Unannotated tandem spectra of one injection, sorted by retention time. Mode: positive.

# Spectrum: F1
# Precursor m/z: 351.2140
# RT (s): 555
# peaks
89.0718 / 0.04, 151.1020 / 0.07
172.0959 / 0.06, 185.0447 / 0.06
186.1117 / 0.06, 187.0295 / 0.07
190.0678 / 0.06, 191.0668 / 0.06
195.1277 / 0.08, 197.0067 / 0.07
200.0486 / 0.08, 211.1131 / 0.03
235.1433 / 0.04, 237.0770 / 0.08
256.1582 / 0.04, 262.1524 / 0.08
266.8275 / 0.03, 267.1523 / 0.05
268.1378 / 0.07, 270.1796 / 0.05
276.0935 / 0.05, 293.1327 / 0.06
294.1377 / 0.04, 308.6844 / 0.08
323.1783 / 0.06, 333.1574 / 0.05
333.2056 / 0.11, 333.2917 / 0.05
334.2069 / 0.04, 335.2769 / 0.19
336.2927 / 0.06, 337.1828 / 0.04
349.1561 / 0.05, 349.2008 / 0.22
351.2129 / 1.00

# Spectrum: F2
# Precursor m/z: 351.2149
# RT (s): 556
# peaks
85.0981 / 0.05, 97.0990 / 0.10
100.0736 / 0.08, 133.0967 / 0.12
151.1008 / 0.05, 165.0905 / 0.06
171.0958 / 0.08, 181.0745 / 0.09
185.0338 / 0.05, 187.9605 / 0.04
209.0758 / 0.07, 217.0803 / 0.08
217.1434 / 0.09, 248.1463 / 0.07
249.1369 / 0.05, 252.1332 / 0.07
288.8528 / 0.07, 321.3117 / 0.04
331.1790 / 0.07, 333.2009 / 0.08
333.2372 / 0.12, 333.3098 / 0.07
334.2977 / 0.07, 334.3268 / 0.02
335.2107 / 0.08, 335.2803 / 0.17
349.1970 / 0.39, 349.2478 / 0.09
351.2142 / 1.00

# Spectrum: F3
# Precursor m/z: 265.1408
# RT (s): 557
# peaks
83.0836 / 0.16, 95.0839 / 0.08
95.1091 / 0.01, 96.0654 / 0.15
100.0736 / 0.12, 133.0967 / 0.13
152.0455 / 0.08, 163.0939 / 0.13
165.1084 / 0.03, 180.0781 / 0.12
183.0972 / 0.09, 191.1079 / 0.10
202.0697 / 0.14, 203.0941 / 0.11
229.1550 / 0.11, 236.0801 / 0.04
236.1442 / 0.10, 246.1742 / 0.12
247.1077 / 0.10, 247.1308 / 0.13
247.2390 / 0.13, 249.0365 / 0.12
249.1464 / 0.21, 265.1408 / 1.00

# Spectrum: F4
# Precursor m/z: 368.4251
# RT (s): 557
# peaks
95.0859 / 0.02, 128.1122 / 0.04
149.1278 / 0.04, 153.0645 / 0.04
153.1039 / 0.04, 163.0000 / 0.04
181.1200 / 0.03, 231.0790 / 0.03
239.1555 / 0.03, 245.1304 / 0.02
256.2599 / 0.03, 268.1605 / 0.04
269.1283 / 0.03, 272.1469 / 0.03
285.2925 / 0.03, 296.0329 / 0.03
301.0583 / 0.03, 321.1728 / 0.05
323.2390 / 0.03, 324.3264 / 0.03
324.8099 / 0.04, 328.1686 / 0.03
333.1754 / 0.03, 333.2807 / 0.05
345.1250 / 0.03, 349.1921 / 0.03
350.2070 / 0.04, 351.2772 / 0.06
354.1467 / 0.04, 366.2083 / 0.03
366.2464 / 0.03, 366.3779 / 0.03
366.3846 / 0.04, 368.4274 / 1.00

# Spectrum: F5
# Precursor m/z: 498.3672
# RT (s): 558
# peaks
120.9661 / 0.15, 190.1143 / 0.02
215.0899 / 0.02, 233.0913 / 0.32
234.0911 / 0.04, 235.1006 / 0.02
267.1567 / 0.11, 268.1590 / 0.03
345.2168 / 0.28, 346.2206 / 0.06
457.3430 / 1.00, 458.3455 / 0.31
459.3464 / 0.05, 475.3503 / 0.04

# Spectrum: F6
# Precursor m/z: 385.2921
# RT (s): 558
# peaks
80.9502 / 0.06, 90.9769 / 0.08
120.9690 / 0.10, 127.1106 / 0.06
142.0591 / 0.08, 143.0893 / 0.08
149.1351 / 0.08, 174.1413 / 0.10
185.8893 / 0.05, 201.1100 / 0.04
216.9276 / 0.08, 217.0878 / 0.03
231.2059 / 0.09, 260.0643 / 0.06
262.1041 / 0.04, 271.1181 / 0.08
274.1545 / 0.05, 305.1527 / 0.05
326.1262 / 0.05, 332.1892 / 0.02
333.2154 / 0.05, 338.3336 / 0.06
351.2197 / 0.10, 357.2023 / 0.03
364.1606 / 0.11, 368.3457 / 0.08
370.1411 / 0.05, 383.1703 / 0.09
383.2384 / 0.11, 383.2755 / 0.06
383.3107 / 0.14, 383.4507 / 0.07
383.7696 / 0.03, 385.2906 / 1.00

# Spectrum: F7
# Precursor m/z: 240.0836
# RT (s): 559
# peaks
99.1311 / 0.03, 111.1136 / 0.16
137.1080 / 0.30, 137.1313 / 0.26
142.1609 / 0.24, 158.0834 / 0.35
171.0906 / 0.48, 172.0959 / 1.00
173.1013 / 0.47, 175.1501 / 0.24
180.0701 / 0.18, 181.0906 / 0.32
193.0393 / 0.11, 201.1128 / 0.06
208.0766 / 0.03, 213.1166 / 0.18
214.0958 / 0.28, 222.0751 / 0.23
240.0842 / 0.93

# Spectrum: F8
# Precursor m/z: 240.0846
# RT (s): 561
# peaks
81.0718 / 0.56, 85.1054 / 0.44
87.0476 / 0.60, 95.0864 / 0.84
97.0911 / 0.05, 117.9552 / 0.33
123.0177 / 0.05, 125.0969 / 0.34
139.0657 / 0.46, 149.1326 / 0.40
151.1154 / 0.47, 155.1499 / 0.20
158.0813 / 1.00, 165.0776 / 0.42
169.0863 / 0.47, 171.9862 / 0.55
172.0946 / 0.77, 173.1001 / 0.80
173.1327 / 0.12, 174.0468 / 0.10
180.1127 / 0.32, 181.0932 / 0.31
183.0192 / 0.30, 183.0945 / 0.62
187.1137 / 0.46, 211.1187 / 0.32
221.1162 / 0.52

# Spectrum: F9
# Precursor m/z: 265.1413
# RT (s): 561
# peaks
121.0958 / 0.09, 125.9655 / 0.06
164.0881 / 0.10, 165.0904 / 0.09
173.0987 / 0.06, 185.1203 / 0.06
186.1086 / 0.08, 190.0649 / 0.08
192.1398 / 0.11, 195.0553 / 0.11
195.0942 / 0.10, 205.1304 / 0.09
206.1192 / 0.07, 206.1510 / 0.09
207.1255 / 0.13, 209.1044 / 0.06
221.1044 / 0.10, 222.9736 / 0.09
243.0338 / 0.13, 247.1264 / 0.06
247.2076 / 0.10, 248.1087 / 0.08
249.1458 / 0.15, 265.1410 / 1.00

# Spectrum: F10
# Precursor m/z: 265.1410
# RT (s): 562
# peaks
85.0761 / 0.08, 101.0704 / 0.13
101.0864 / 0.05, 141.9856 / 0.13
145.1034 / 0.19, 147.0930 / 0.18
148.0857 / 0.13, 155.1078 / 0.10
165.1135 / 0.08, 166.0959 / 0.10
189.0960 / 0.12, 191.1107 / 0.17
207.1256 / 0.20, 208.0995 / 0.12
220.0740 / 0.11, 220.1035 / 0.19
223.0093 / 0.11, 224.1508 / 0.11
235.1280 / 0.11, 247.1265 / 0.15
249.1448 / 0.11, 249.1934 / 0.18
251.9722 / 0.07, 263.1414 / 0.15
265.1430 / 1.00

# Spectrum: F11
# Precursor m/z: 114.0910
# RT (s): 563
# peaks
113.0331 / 0.13, 114.0520 / 0.11
114.0906 / 1.00

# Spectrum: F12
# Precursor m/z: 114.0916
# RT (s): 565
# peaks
113.0733 / 0.11, 113.0902 / 0.14
113.1071 / 0.22, 114.0927 / 1.00

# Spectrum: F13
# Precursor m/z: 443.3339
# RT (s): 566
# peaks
130.0956 / 0.06, 134.0849 / 0.08
137.1292 / 0.07, 148.1221 / 0.06
167.0788 / 0.05, 172.0986 / 0.10
185.1124 / 0.08, 186.1146 / 0.05
190.0405 / 0.08, 191.0697 / 0.06
197.1296 / 0.10, 219.0991 / 0.06
252.2029 / 0.07, 254.0965 / 0.08
277.1253 / 0.11, 293.1465 / 0.06
297.2522 / 0.05, 307.1880 / 0.08
317.1527 / 0.07, 340.7591 / 0.06
372.9696 / 0.07, 379.2153 / 0.05
399.2599 / 0.07, 401.2088 / 0.06
405.4088 / 0.05, 409.2888 / 0.05
420.2527 / 0.07, 423.3353 / 0.08
424.3544 / 0.06, 425.3009 / 0.08
427.1561 / 0.07, 441.2188 / 0.13
441.3149 / 0.08, 441.3261 / 0.06
441.3738 / 0.09, 443.3362 / 1.00

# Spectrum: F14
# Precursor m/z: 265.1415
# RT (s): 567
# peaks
99.0917 / 0.08, 109.0301 / 0.10
125.0970 / 0.07, 135.1182 / 0.07
155.1204 / 0.09, 163.0509 / 0.06
165.1034 / 0.07, 166.0961 / 0.07
181.1363 / 0.07, 185.1287 / 0.08
186.1119 / 0.07, 193.1335 / 0.05
194.1210 / 0.06, 207.1201 / 0.06
209.1162 / 0.06, 219.0936 / 0.06
220.1126 / 0.06, 223.0986 / 0.05
224.1034 / 0.04, 235.0764 / 0.07
237.1690 / 0.06, 247.0611 / 0.05
248.1372 / 0.06, 249.1458 / 0.13
250.1298 / 0.07, 263.1482 / 0.03
265.1413 / 1.00

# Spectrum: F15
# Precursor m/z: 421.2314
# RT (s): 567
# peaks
90.9751 / 0.25, 104.1070 / 0.23
108.0443 / 0.34, 135.0027 / 0.26
142.1185 / 0.25, 146.9847 / 0.31
163.1347 / 0.25, 172.0986 / 0.38
176.0830 / 0.23, 183.0732 / 0.21
186.1146 / 0.32, 191.0642 / 0.25
203.0518 / 0.25, 203.1028 / 0.32
217.0792 / 0.23, 217.1525 / 0.21
223.0927 / 0.24, 247.0580 / 0.24
247.1017 / 0.27, 254.1009 / 0.25
281.1409 / 0.37, 283.1512 / 0.24
309.1844 / 0.21, 321.1456 / 0.43
337.1685 / 0.20, 349.2073 / 0.27
352.1931 / 0.28, 377.3362 / 0.24
382.2332 / 0.28, 401.2498 / 0.27
407.3226 / 0.23, 419.1945 / 0.22
419.2288 / 0.79, 419.2834 / 0.21
419.3290 / 0.24, 421.2337 / 1.00

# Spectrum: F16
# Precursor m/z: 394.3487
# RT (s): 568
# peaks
89.0587 / 0.13, 107.0855 / 0.14
127.1107 / 0.17, 131.0884 / 0.12
133.0854 / 0.15, 145.0988 / 0.14
147.1173 / 0.21, 149.0309 / 0.15
149.0964 / 0.11, 151.0814 / 0.13
159.1156 / 0.11, 163.0865 / 0.13
173.1319 / 0.13, 177.1054 / 0.12
191.0862 / 0.11, 195.1278 / 0.25
200.1585 / 0.15, 219.1168 / 0.13
249.1341 / 0.11, 254.1039 / 0.11
255.1095 / 0.12, 255.2175 / 0.12
268.1153 / 0.15, 275.2751 / 0.12
283.2491 / 0.14, 323.2602 / 0.11
335.1783 / 0.10, 336.1945 / 0.14
355.1692 / 0.11, 359.2610 / 0.14
377.2551 / 0.11, 377.3271 / 0.18
378.3370 / 0.15, 379.3076 / 0.26
379.3558 / 0.10, 394.3472 / 1.00

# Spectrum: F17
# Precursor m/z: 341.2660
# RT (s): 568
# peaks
85.1000 / 0.16, 119.0852 / 0.13
124.0364 / 0.15, 133.1083 / 0.23
158.0784 / 0.26, 181.1015 / 0.28
191.1466 / 0.29, 217.0792 / 0.25
224.9196 / 0.05, 231.1669 / 0.08
241.1380 / 0.24, 242.1084 / 0.24
261.1493 / 0.15, 270.1373 / 0.16
282.1017 / 0.23, 282.1452 / 0.16
299.0853 / 0.03, 305.2156 / 0.14
314.2033 / 0.30, 322.1788 / 0.17
322.2072 / 0.10, 323.1678 / 0.20
325.2691 / 0.24, 339.1966 / 0.19
339.2415 / 0.19, 341.2662 / 1.00

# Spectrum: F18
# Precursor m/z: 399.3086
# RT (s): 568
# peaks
87.0885 / 0.03, 90.9777 / 0.03
112.1198 / 0.02, 161.1298 / 0.03
165.1315 / 0.03, 177.1344 / 0.03
186.1281 / 0.02, 191.1768 / 0.02
199.0671 / 0.03, 199.0995 / 0.02
203.1820 / 0.03, 231.0610 / 0.03
247.2517 / 0.03, 253.7585 / 0.04
254.0952 / 0.05, 265.0963 / 0.03
266.1656 / 0.03, 267.2012 / 0.03
271.0889 / 0.03, 281.1208 / 0.03
299.1711 / 0.06, 300.1623 / 0.02
312.2997 / 0.02, 363.2093 / 0.03
380.3271 / 0.02, 381.3513 / 0.03
383.4155 / 0.03, 397.2230 / 0.03
397.2563 / 0.03, 397.2968 / 0.03
397.3786 / 0.03, 397.4601 / 0.05
399.3097 / 1.00

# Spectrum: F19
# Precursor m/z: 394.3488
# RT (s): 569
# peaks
85.1073 / 0.18, 87.0440 / 0.17
107.0854 / 0.16, 109.1023 / 0.21
111.1137 / 0.19, 113.1325 / 0.16
125.1370 / 0.23, 127.1465 / 0.21
133.0922 / 0.23, 145.0963 / 0.15
147.1206 / 0.24, 159.1186 / 0.16
167.0710 / 0.15, 177.1106 / 0.15
181.0452 / 0.16, 187.1465 / 0.17
191.0654 / 0.15, 199.1471 / 0.15
222.1464 / 0.21, 241.1935 / 0.15
254.1048 / 0.21, 265.1449 / 0.19
268.1216 / 0.19, 269.2198 / 0.17
291.1959 / 0.16, 322.2570 / 0.17
329.3223 / 0.17, 335.1527 / 0.16
348.2345 / 0.19, 349.1420 / 0.20
356.4403 / 0.19, 367.2072 / 0.18
373.2037 / 0.15, 377.2826 / 0.16
392.3660 / 0.15, 394.3441 / 1.00

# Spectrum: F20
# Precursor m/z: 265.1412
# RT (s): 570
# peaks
80.9485 / 0.06, 101.0566 / 0.07
127.1107 / 0.07, 152.0800 / 0.06
186.0875 / 0.07, 191.0999 / 0.05
197.1101 / 0.06, 203.8543 / 0.05
205.0966 / 0.08, 207.1259 / 0.10
208.1285 / 0.06, 232.0928 / 0.07
243.8189 / 0.04, 248.1059 / 0.06
249.1437 / 0.08, 250.0858 / 0.04
265.1396 / 1.00

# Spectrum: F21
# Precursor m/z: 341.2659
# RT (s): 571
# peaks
107.0855 / 0.17, 130.0911 / 0.04
135.1159 / 0.16, 140.1558 / 0.19
141.1059 / 0.18, 155.1031 / 0.15
157.1350 / 0.13, 158.0859 / 0.11
168.2191 / 0.09, 175.1188 / 0.14
176.9837 / 0.10, 182.1035 / 0.20
192.9760 / 0.22, 203.0688 / 0.10
217.0851 / 0.14, 222.2295 / 0.19
223.0957 / 0.16, 231.1125 / 0.14
242.1053 / 0.10, 245.1929 / 0.11
256.1871 / 0.05, 260.1319 / 0.08
263.2385 / 0.09, 271.0203 / 0.02
272.1407 / 0.22, 275.1135 / 0.16
281.1109 / 0.08, 283.0843 / 0.11
296.1256 / 0.15, 301.1590 / 0.11
307.2229 / 0.16, 325.1866 / 0.13
339.1220 / 0.13, 339.1792 / 0.16
341.2640 / 1.00

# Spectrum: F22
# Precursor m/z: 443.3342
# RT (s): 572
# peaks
117.0654 / 0.08, 127.1040 / 0.07
129.0411 / 0.06, 133.9744 / 0.09
145.0916 / 0.09, 165.0294 / 0.08
172.0934 / 0.08, 190.1146 / 0.11
212.0879 / 0.07, 216.9241 / 0.07
239.1264 / 0.07, 249.1341 / 0.07
254.1103 / 0.07, 270.0916 / 0.09
297.2386 / 0.07, 316.8555 / 0.07
371.2172 / 0.07, 373.2347 / 0.10
373.8994 / 0.07, 375.4194 / 0.13
388.3912 / 0.08, 400.2528 / 0.08
405.3569 / 0.08, 407.0839 / 0.12
407.3687 / 0.07, 409.3814 / 0.11
410.2588 / 0.07, 412.8843 / 0.08
421.2315 / 0.07, 424.3095 / 0.08
431.0685 / 0.08, 441.1797 / 0.07
441.3123 / 0.07, 441.3275 / 0.09
441.3406 / 0.12, 443.3336 / 1.00

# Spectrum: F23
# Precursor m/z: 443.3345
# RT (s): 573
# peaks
90.9750 / 0.08, 100.9886 / 0.05
172.0960 / 0.04, 178.0538 / 0.07
189.1290 / 0.05, 193.1445 / 0.06
195.0917 / 0.04, 201.9852 / 0.04
225.1075 / 0.05, 257.0437 / 0.07
279.1245 / 0.04, 282.1284 / 0.07
290.8704 / 0.04, 299.1472 / 0.04
303.1421 / 0.05, 308.9851 / 0.07
316.3106 / 0.05, 317.0181 / 0.05
355.1654 / 0.05, 373.2153 / 0.03
385.2240 / 0.03, 397.1098 / 0.04
399.2678 / 0.08, 400.2496 / 0.05
402.4361 / 0.04, 409.3008 / 0.04
421.1171 / 0.04, 425.3255 / 0.06
425.3706 / 0.03, 427.3451 / 0.06
438.6840 / 0.05, 441.1441 / 0.04
441.1774 / 0.05, 441.2234 / 0.05
441.3583 / 0.07, 443.3354 / 1.00

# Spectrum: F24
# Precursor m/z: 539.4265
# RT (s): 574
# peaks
171.9942 / 0.06, 191.1795 / 0.07
197.0765 / 0.06, 206.8941 / 0.06
213.1021 / 0.06, 219.0931 / 0.06
239.2431 / 0.06, 252.8789 / 0.06
267.1600 / 0.05, 270.3071 / 0.05
275.0903 / 0.09, 281.1308 / 0.06
281.2408 / 0.05, 282.2820 / 0.07
283.1678 / 0.06, 300.8067 / 0.06
307.1469 / 0.05, 307.1895 / 0.08
308.0701 / 0.07, 309.1877 / 0.08
368.1895 / 0.07, 370.1185 / 0.05
375.1688 / 0.05, 385.3058 / 0.05
390.2542 / 0.05, 411.1287 / 0.06
467.3089 / 0.07, 503.4185 / 0.07
524.9245 / 0.05, 527.3550 / 0.06
536.3349 / 0.06, 536.6084 / 0.06
537.2807 / 0.07, 537.3350 / 0.09
537.4399 / 0.07, 539.4279 / 1.00

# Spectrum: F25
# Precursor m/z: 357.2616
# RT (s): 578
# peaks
109.1049 / 0.02, 141.0942 / 0.01
177.0049 / 0.01, 208.9094 / 0.02
226.9487 / 0.01, 228.2444 / 0.01
233.0175 / 0.02, 234.1265 / 0.02
254.1199 / 0.01, 259.1102 / 0.02
272.1080 / 0.02, 288.2015 / 0.01
291.1927 / 0.01, 300.1212 / 0.01
301.1863 / 0.01, 305.1775 / 0.02
308.9748 / 0.01, 317.3193 / 0.02
323.2144 / 0.01, 325.1939 / 0.01
338.3451 / 0.02, 339.3478 / 0.02
351.1382 / 0.01, 355.1431 / 0.01
355.2799 / 0.22, 357.2622 / 1.00

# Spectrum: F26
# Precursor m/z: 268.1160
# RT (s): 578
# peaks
86.0970 / 0.07, 88.0429 / 0.05
101.0591 / 0.13, 157.0528 / 0.07
171.9970 / 0.02, 172.0955 / 0.50
172.1404 / 0.03, 173.0990 / 0.08
174.0943 / 0.05, 186.1144 / 0.42
186.1543 / 0.04, 187.1134 / 0.18
188.1161 / 0.06, 188.2061 / 0.04
194.0851 / 0.07, 195.0890 / 0.08
208.0960 / 0.17, 209.1134 / 0.06
223.0898 / 0.06, 224.1005 / 0.03
225.1195 / 0.05, 225.1553 / 0.06
227.1194 / 0.06, 248.1342 / 0.05
249.1464 / 0.16, 249.1875 / 0.06
250.1457 / 0.05, 251.1276 / 0.05
268.1164 / 1.00

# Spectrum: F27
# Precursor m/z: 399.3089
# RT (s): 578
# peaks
90.9751 / 0.03, 168.1186 / 0.04
169.1125 / 0.04, 171.9944 / 0.02
172.0961 / 0.02, 172.1326 / 0.04
173.0990 / 0.02, 179.1245 / 0.02
199.0745 / 0.04, 202.9895 / 0.02
209.1537 / 0.03, 225.0986 / 0.03
229.2305 / 0.03, 254.1014 / 0.03
254.1326 / 0.05, 255.0985 / 0.03
257.2351 / 0.03, 267.1982 / 0.03
296.1428 / 0.03, 299.1624 / 0.04
311.2889 / 0.03, 312.3034 / 0.02
326.1805 / 0.02, 330.1709 / 0.02
333.1614 / 0.02, 334.1383 / 0.02
341.8059 / 0.04, 380.2033 / 0.02
380.3196 / 0.03, 383.1590 / 0.04
394.1325 / 0.02, 396.7139 / 0.02
397.2130 / 0.03, 397.2925 / 0.02
397.3484 / 0.04, 399.3085 / 1.00

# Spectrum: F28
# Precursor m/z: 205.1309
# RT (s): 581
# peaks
95.0607 / 0.18, 101.0605 / 0.15
105.0299 / 0.01, 110.0621 / 0.15
119.0613 / 0.12, 122.0758 / 0.12
123.0751 / 0.14, 124.0253 / 0.12
130.0897 / 0.16, 136.9010 / 0.01
144.1042 / 0.09, 146.0918 / 0.14
148.0785 / 0.16, 148.1269 / 0.16
149.0696 / 0.11, 149.9934 / 0.04
162.9062 / 0.13, 165.0880 / 0.11
165.1136 / 0.13, 173.1093 / 0.14
178.1186 / 0.28, 179.1244 / 0.12
188.1187 / 0.09, 189.1289 / 0.11
205.1322 / 1.00

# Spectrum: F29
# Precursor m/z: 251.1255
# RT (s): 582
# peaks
99.0798 / 0.22, 105.0706 / 0.41
138.1226 / 0.23, 172.0516 / 0.03
172.0959 / 0.21, 175.0713 / 0.17
184.8879 / 0.21, 186.1090 / 0.22
191.0970 / 0.12, 193.1306 / 0.12
205.0851 / 0.24, 207.0571 / 0.23
208.1054 / 0.12, 209.0874 / 0.23
210.1235 / 0.15, 213.2415 / 0.10
215.1327 / 0.10, 233.1782 / 0.23
237.1015 / 0.15, 251.1270 / 1.00

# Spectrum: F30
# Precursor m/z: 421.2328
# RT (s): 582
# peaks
106.0859 / 0.16, 121.1003 / 0.10
123.1126 / 0.12, 126.0661 / 0.10
146.9833 / 0.30, 147.1172 / 0.16
148.9798 / 0.11, 171.1401 / 0.11
177.1661 / 0.13, 186.1063 / 0.15
191.0586 / 0.14, 198.9985 / 0.14
216.9561 / 0.12, 217.0879 / 0.10
233.0871 / 0.19, 234.1202 / 0.16
254.1000 / 0.13, 263.9129 / 0.14
271.0299 / 0.10, 272.1241 / 0.16
295.1478 / 0.12, 321.1437 / 0.33
322.1570 / 0.17, 350.3374 / 0.13
351.0410 / 0.16, 353.0610 / 0.16
353.1599 / 0.13, 353.2010 / 0.11
377.3167 / 0.10, 382.2175 / 0.13
386.2312 / 0.13, 407.3464 / 0.13
419.1732 / 0.14, 419.2472 / 0.12
419.2838 / 0.24, 421.2309 / 1.00

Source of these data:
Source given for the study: environmental samples
Mass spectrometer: maXis
Setting: houses along an urbanization gradient, Amazon
Material: house surface swab
Study: Amazon urbanization - housing analysis
Accession: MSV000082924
